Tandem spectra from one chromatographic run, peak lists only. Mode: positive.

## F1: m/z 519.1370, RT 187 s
147.0617 11
149.0463 11
281.0546 100
299.0623 41
326.9688 17
341.0223 13
415.0375 14
503.0945 16
503.1078 5

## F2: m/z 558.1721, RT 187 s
208.0340 9
209.0304 11
223.0619 12
224.0626 12
225.0609 32
268.0027 12
269.0004 13
270.9803 8
281.0501 9
283.0464 12
284.0517 10
285.0436 11
287.0067 10
302.0722 10
355.0794 12
356.0736 13
357.0659 65
358.0707 45
359.0657 63
371.1007 9
372.1096 16
373.0968 77
374.1000 56
375.0960 100
523.1257 10
541.1430 12
541.1679 11
558.1742 44

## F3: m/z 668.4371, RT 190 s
59.0618 14
195.0358 1
310.2147 3
361.0252 3
502.1979 2
548.1970 1
564.2684 4
591.1531 2
595.2574 2
608.1580 1
608.2463 7
624.2223 4
651.3075 12
651.3353 3
668.4413 100

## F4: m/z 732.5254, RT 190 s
116.9699 1
133.0656 3
133.0924 2
177.0901 16
184.0754 1
195.0345 14
196.0424 3
201.1181 1
547.3069 5
547.3446 2
672.2260 2
674.1221 1
732.5249 100

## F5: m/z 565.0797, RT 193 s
116.9715 3
161.0243 1
195.0362 27
210.9128 2
268.9500 2
310.9927 2
329.0088 17
329.0317 1
353.0507 2
371.0531 100
565.0847 17

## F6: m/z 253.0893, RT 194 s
59.0627 40
88.9369 3
114.9521 2
116.9677 68
134.9798 6
152.9870 2
195.0359 100
253.0886 15

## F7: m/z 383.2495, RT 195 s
98.9737 2
322.2280 2
323.1671 1
323.2249 100
324.2281 2
328.2730 1
341.2359 41
359.2488 4
383.2526 21

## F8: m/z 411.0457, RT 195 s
217.0174 100
232.9806 1
322.3095 11
323.3056 1
336.3176 1
393.3819 3
411.0472 20

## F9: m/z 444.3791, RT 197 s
59.0628 75
98.9757 3
250.1750 7
309.2074 10
310.2112 10
310.2250 2
315.1733 3
323.2243 27
324.2291 83
327.2124 3
328.2263 13
341.2413 14
342.2382 50
360.2477 5
383.2493 3
384.2532 24
401.2518 4
402.2623 5
444.3785 100

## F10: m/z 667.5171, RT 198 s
309.2089 19
323.1176 1
323.2262 57
327.2180 13
334.1752 1
341.2374 25
359.2486 1
383.2474 6
383.2587 1
401.2631 3
569.2811 2
607.4951 48
625.5072 11
626.0915 3
626.1222 3
632.1915 2
649.5190 3
650.3373 4
667.5179 100

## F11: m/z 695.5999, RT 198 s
59.0632 11
59.0760 2
217.0205 11
329.2394 3
350.3022 11
351.3087 100
411.0388 19
411.0600 4
580.5156 1
580.5323 9
635.5137 3
695.6027 40

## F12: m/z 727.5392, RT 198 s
309.2093 11
323.2259 15
327.2210 6
341.2386 8
359.2473 1
383.2472 7
401.2620 3
443.2685 24
461.2659 1
607.4958 19
625.5136 2
667.5170 100
685.5296 5
727.5379 9

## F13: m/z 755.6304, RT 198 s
59.0622 18
217.0185 16
219.1676 2
222.1677 2
282.1068 5
309.2110 3
329.2417 20
411.0457 41
411.0718 3
411.2495 35
471.2597 19
675.5204 15
695.5023 33
695.5214 32
697.3766 4
755.6373 100

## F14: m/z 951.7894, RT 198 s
309.2057 5
323.2247 5
327.2194 3
341.2393 2
607.4786 2
607.5059 16
607.5269 2
625.5132 5
665.4033 2
667.5144 100
685.5306 7
685.5583 2
891.7290 1
891.7645 15
951.7813 16

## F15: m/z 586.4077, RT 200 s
73.0489 3
119.0885 15
129.0574 3
133.0984 3
135.0791 12
147.1156 4
201.0453 9
217.0073 2
234.2079 17
250.2003 5
273.2569 13
287.2381 4
289.2538 14
346.3333 17
386.9672 7
466.2460 6
474.9922 7
475.0091 2
491.0330 7
491.0434 5
526.2689 5
549.0275 5
551.0267 11
551.0673 13
569.3243 5
569.3505 16
569.3867 100

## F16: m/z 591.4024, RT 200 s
59.0637 17
195.0322 6
195.0376 3
220.9650 2
324.9008 8
427.0117 10
445.2295 26
505.2649 7
530.9902 5
531.2357 2
531.2634 5
533.3473 100
574.1575 8

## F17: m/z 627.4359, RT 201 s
59.0618 16
216.1337 7
231.1432 2
238.9965 11
258.1728 2
433.0279 26
433.2810 100
433.3167 9
505.1855 12
507.2035 11
521.2142 5
523.1858 28
567.1359 2
567.1854 7
567.2216 17
627.4394 90

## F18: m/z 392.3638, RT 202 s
59.0624 100
59.0844 4
109.1009 2
149.0235 21
150.0271 9
229.9261 1
234.2050 10
271.9376 25
289.9498 11
351.3106 6
375.3458 5
392.3586 47

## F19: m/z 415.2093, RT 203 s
217.0193 16
221.0919 7
250.9718 21
355.0763 12
415.2111 100

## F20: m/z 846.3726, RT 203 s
119.0807 4
133.0702 3
263.1252 3
279.1190 13
397.1988 3
433.1560 2
495.1773 2
551.2147 3
551.2291 10
551.2450 4
695.2687 4
713.2139 3
829.3475 100
846.3751 77

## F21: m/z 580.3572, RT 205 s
86.0967 1
104.1080 3
105.1246 6
116.9668 12
155.0120 4
184.0697 11
195.0340 100
266.9982 3
281.0496 3
355.0724 31
417.1330 6
459.9089 7
562.4126 7
563.2888 24

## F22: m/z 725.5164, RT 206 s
59.0628 7
88.0747 2
116.9646 4
117.0905 2
119.0996 2
133.0815 6
177.1152 2
185.0916 4
195.0349 74
253.0870 6
259.2093 2
355.0593 3
397.0381 7
531.2805 6
619.2568 3
634.3138 5
637.3102 2
637.3455 10
638.3426 12
659.3287 7
663.2429 25
665.1888 5
665.5455 5
690.3542 43
690.4006 14
708.3798 47
716.9916 5
725.5237 100

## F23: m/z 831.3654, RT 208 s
116.9704 6
195.0361 46
441.9849 1
581.2886 4
619.0057 7
637.3288 4
637.3503 16
813.0334 1
831.3593 100

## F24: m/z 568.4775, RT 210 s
59.0623 4
89.0629 4
133.0887 16
145.0993 3
161.0973 11
177.1104 1
184.0753 5
212.2346 5
269.0065 4
283.0464 11
284.2943 16
286.9993 3
301.0598 4
356.0705 6
357.0606 5
357.3321 6
358.0680 3
359.0568 3
359.0796 2
415.0444 5
510.3287 6
533.1533 16
533.2080 8
551.1733 10
551.4368 6
551.4619 18
568.4728 100

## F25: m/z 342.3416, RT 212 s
55.0587 4
57.0733 3
58.0659 5
58.0756 3
59.0629 100
71.0861 3
76.0764 3
87.0558 8
99.0117 5
117.0181 6
118.0226 5
180.9752 13
195.0360 2
230.0481 2
282.9786 6
284.2963 15
307.2164 4
324.3365 11
342.3401 51

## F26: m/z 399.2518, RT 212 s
57.0802 4
59.0571 2
59.0648 4
59.0737 3
119.0879 3
174.9326 10
199.0740 16
214.9546 5
256.9683 12
299.1647 20
338.9671 33
399.2465 100

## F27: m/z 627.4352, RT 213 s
59.0620 15
237.0870 4
433.2822 15
493.3668 8
521.2098 3
567.2876 3
567.3246 9
568.3436 9
627.4283 100

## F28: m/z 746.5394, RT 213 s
59.0632 1
133.0621 1
177.0896 17
547.3044 5
711.1687 2
729.3318 1
746.5353 100

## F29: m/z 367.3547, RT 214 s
59.0623 100
173.0721 46
202.9977 7
219.0038 22
220.9777 59
245.0068 8
263.0136 56
279.9456 25
305.1150 17
307.9714 17
309.0299 26
309.0448 52

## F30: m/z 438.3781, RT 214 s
59.0621 4
89.0629 11
89.0722 6
133.0877 20
177.1076 4
239.1489 74
289.9475 9
356.3047 5
403.3092 25
421.3480 18
421.3650 6
438.3765 100

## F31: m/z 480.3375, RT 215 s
127.0771 2
258.1275 3
265.1701 1
280.1946 6
281.0514 6
281.1997 7
286.3229 3
301.1625 5
302.1700 1
303.1878 3
331.2119 4
355.0763 2
371.1074 4
407.2447 4
436.2729 4
445.1113 2
445.3584 2
450.2901 5
451.2918 19
451.3141 2
463.3962 12
480.3394 100

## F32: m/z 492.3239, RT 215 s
126.0237 5
251.0436 22
253.1599 9
307.1070 38
362.0460 3
363.1733 99
419.2303 53
432.0111 9
436.1778 3
475.2968 100
475.3447 23
492.3281 40

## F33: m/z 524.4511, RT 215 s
133.0814 5
177.1414 8
195.0352 11
195.1248 2
339.2907 14
373.2365 12
400.9846 18
474.9971 13
489.0439 27
489.3849 45
507.4186 72
524.4473 100

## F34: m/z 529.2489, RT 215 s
73.0517 2
113.0975 14
113.1521 1
147.0216 1
195.0425 6
225.0612 12
320.9244 4
327.9651 9
328.9673 24
329.9603 41
346.9536 2
347.9771 6
355.0670 8
355.0870 2
364.8886 4
365.0221 17
417.0298 25
417.0635 2
417.1500 9
418.0369 100
422.0647 9
433.0764 27
434.0645 44
469.2901 5
512.1118 15
529.2442 15

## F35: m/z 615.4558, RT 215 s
89.0606 6
133.0798 18
177.1123 2
281.0499 4
282.0606 3
356.0903 3
401.9899 21
421.2309 5
432.0566 6
441.2726 6
506.0761 7
506.0947 14
555.2325 7
564.0806 20
580.0983 33
598.1204 17
606.9492 32
615.4471 100

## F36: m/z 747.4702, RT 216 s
59.0646 8
163.1111 6
177.0860 3
178.0977 9
276.1046 12
294.1126 3
329.2375 3
358.1506 6
400.1474 19
430.0846 6
506.1869 71
553.2465 54
553.2667 19
562.2561 27
562.2769 4
600.2963 15
618.3172 100
618.3750 8
674.3467 4
674.3719 15
674.3987 10
687.2036 16
701.5997 2
703.1501 18
703.2867 6
730.3324 2
730.4364 33
747.4599 32

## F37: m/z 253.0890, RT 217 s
58.8942 1
59.0628 30
88.9380 4
114.9519 3
116.9681 70
118.9813 1
134.9792 5
152.9889 3
195.0366 100
253.0901 11

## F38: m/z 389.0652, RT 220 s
116.9678 30
134.9791 6
152.9869 2
177.0254 1
195.0358 100
238.8892 2
268.9593 1
329.0043 2
329.0171 2
371.0556 19
389.0627 10

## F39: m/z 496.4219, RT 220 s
57.0865 3
133.0852 5
177.1117 5
283.1725 44
479.1323 2
479.3718 8
496.4245 100

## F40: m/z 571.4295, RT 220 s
59.0627 3
71.0901 6
87.0453 6
89.0590 3
131.0663 6
133.0853 16
177.1086 12
177.1154 2
183.2125 7
371.2255 3
377.8064 5
562.9133 23
562.9278 13
571.4286 100

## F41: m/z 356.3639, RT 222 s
57.0696 1
58.8883 3
59.0625 100
59.0839 2
59.0898 1
69.0340 1
135.1218 2
227.1308 4
233.1551 1
249.1936 2
253.1420 8
267.2686 2
298.3082 12
321.2686 3
321.3166 1
339.2253 3
339.3218 4
339.3385 3
356.3591 34

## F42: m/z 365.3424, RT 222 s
59.0623 4
67.0527 4
67.0592 22
81.0725 3
95.0869 3
99.0618 9
109.1025 100
111.1150 3
151.1408 6
185.9075 3
195.0357 13
225.0115 4
239.2401 48
282.9645 4
320.9511 4
347.3220 13
365.3440 93

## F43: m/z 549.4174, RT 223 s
71.0885 3
89.0597 5
119.0842 7
120.0883 5
128.9525 8
133.0661 3
133.0875 8
155.1006 3
177.1152 8
195.0341 8
266.9958 4
341.3418 5
356.0687 3
356.0797 3
398.2005 5
406.2580 4
414.7591 8
433.1254 3
445.3141 3
489.2320 6
514.1387 3
516.1293 7
532.1520 18
532.1829 3
532.2725 42
540.9006 41
540.9227 5
549.4191 100

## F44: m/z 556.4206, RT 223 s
89.0663 2
133.0667 6
177.0911 49
223.0627 7
224.0609 3
225.0639 6
226.0490 2
266.9973 4
269.0045 3
282.0619 2
285.0104 2
355.0596 2
355.0743 9
357.0624 8
371.0975 4
371.2026 3
371.2237 15
372.1046 8
373.1037 18
494.2478 5
496.2413 2
496.2648 2
498.2759 3
521.3971 2
539.2741 9
539.3023 2
539.4156 2
556.4247 100

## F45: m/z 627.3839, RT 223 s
59.0629 32
147.0763 3
237.0839 11
355.0726 9
356.0772 5
416.0356 10
429.2304 35
433.1504 15
478.9243 21
503.2265 87
523.0161 5
539.2722 17
565.2327 17
565.2679 23
567.0377 11
571.1148 11
627.3810 100

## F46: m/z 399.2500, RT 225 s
59.0624 8
174.9393 7
175.0179 29
199.0682 15
199.0862 6
217.0294 4
256.9613 16
279.0467 19
296.9478 7
299.1576 28
338.9674 49
339.2200 10
356.9728 10
399.2477 100

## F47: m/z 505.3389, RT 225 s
59.0633 31
60.0677 2
116.9683 1
177.1095 1
195.0381 1
265.0427 2
281.0401 1
358.9605 4
362.2167 2
384.9381 3
488.2846 4
496.8729 12
505.3342 100

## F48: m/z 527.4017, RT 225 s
59.0616 4
73.0499 5
89.0609 4
133.0849 14
135.0626 11
177.1079 5
207.0302 3
223.0660 4
224.0673 9
254.9348 3
326.9709 17
327.9669 49
328.2052 5
342.0144 6
342.0352 5
344.9797 8
404.0345 5
415.0244 22
415.0478 16
416.0342 83
420.0759 7
432.0575 40
432.0912 7
450.3435 8
492.1064 27
510.1039 8
518.8894 14
527.4034 100

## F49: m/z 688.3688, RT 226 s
69.0349 4
105.0699 10
105.0841 3
111.0442 5
171.0486 3
185.0962 7
219.0884 3
233.1012 3
285.1706 17
303.1876 8
400.9722 6
411.2177 3
413.2191 5
415.0271 3
417.0279 5
429.0917 3
431.2160 11
431.2365 26
483.1834 5
511.2328 11
533.2698 5
547.2572 5
549.2661 13
551.2847 52
628.1890 4
653.1382 5
671.3508 96
688.3689 100

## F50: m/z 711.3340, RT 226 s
59.0630 10
135.0632 9
136.0643 2
137.0432 1
197.0780 3
463.9957 1
495.1822 1
517.3218 1
521.9868 1
536.9786 2
537.0277 10
538.0222 29
543.2118 1
556.0280 4
598.9904 1
599.0543 1
600.0189 6
600.0443 10
615.0546 1
616.0530 14
616.0872 1
676.0507 1
676.1002 1
676.1377 1
694.0618 1
694.1306 1
709.1381 1
711.3338 100

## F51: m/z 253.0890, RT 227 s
59.0634 38
88.9381 3
114.9518 3
116.9682 80
134.9797 6
152.9896 3
195.0366 100

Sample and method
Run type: pooled QC
Method: positive ion mode
Project: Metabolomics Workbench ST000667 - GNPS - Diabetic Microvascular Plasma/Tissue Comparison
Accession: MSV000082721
